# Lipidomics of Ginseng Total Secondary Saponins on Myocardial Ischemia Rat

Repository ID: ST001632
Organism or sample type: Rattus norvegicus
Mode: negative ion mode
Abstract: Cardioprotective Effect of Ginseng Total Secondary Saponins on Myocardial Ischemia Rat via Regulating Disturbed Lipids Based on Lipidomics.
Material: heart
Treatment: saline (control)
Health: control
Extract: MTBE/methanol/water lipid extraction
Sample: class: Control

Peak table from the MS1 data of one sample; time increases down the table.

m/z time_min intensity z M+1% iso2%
524.359 7.69 2.3e3 - - -
524.135 7.69 1.9e3 - - -
1135.597 7.71 8.9e3 - - -
1071.543 7.71 8.3e3 - - -
572.298 7.71 5.8e3 - - -
657.320 7.71 4.9e3 - - -
527.286 7.71 4.4e3 - - -
570.282 7.73 2.8e3 - - -
1026.605 7.74 4.0e3 - - -
1038.582 7.76 8.5e3 - - -
544.265 7.76 8.0e3 - - -
534.282 7.76 6.6e3 - - -
1026.815 7.76 3.5e3 - - -
1070.623 7.78 9.3e3 - - -
854.579 7.78 8.9e3 - - -
953.493 7.78 8.6e3 - - -
476.272 7.79 9.3e3 - - -
563.238 7.79 6.2e3 - - -
1083.568 7.79 4.2e3 - - -
569.268 7.83 1.0e4 - - -
1022.552 7.83 7.6e3 - - -
501.273 7.83 6.5e3 - - -
1014.581 7.84 6.5e3 - - -
1031.543 7.84 4.8e3 - - -
1022.627 7.86 7.3e3 - - -
971.609 7.86 3.9e3 1 49 -
1004.690 7.86 2.6e3 - - -
471.259 7.86 2.2e3 - - -
471.225 7.86 1.8e3 - - -
471.263 7.86 1.7e3 - - -
1006.539 7.88 8.7e3 1 59 -
980.532 7.88 7.5e3 - - -
480.309 7.88 7.2e3 - - -
1149.755 7.88 6.4e3 1 65 -
965.490 7.88 5.3e3 1 57 -
477.765 7.88 4.2e3 - - -
1035.572 7.88 3.8e3 - - -
483.255 7.88 3.8e3 - - -
1016.598 7.89 9.9e3 1 56 -
1030.540 7.89 9.7e3 - - -
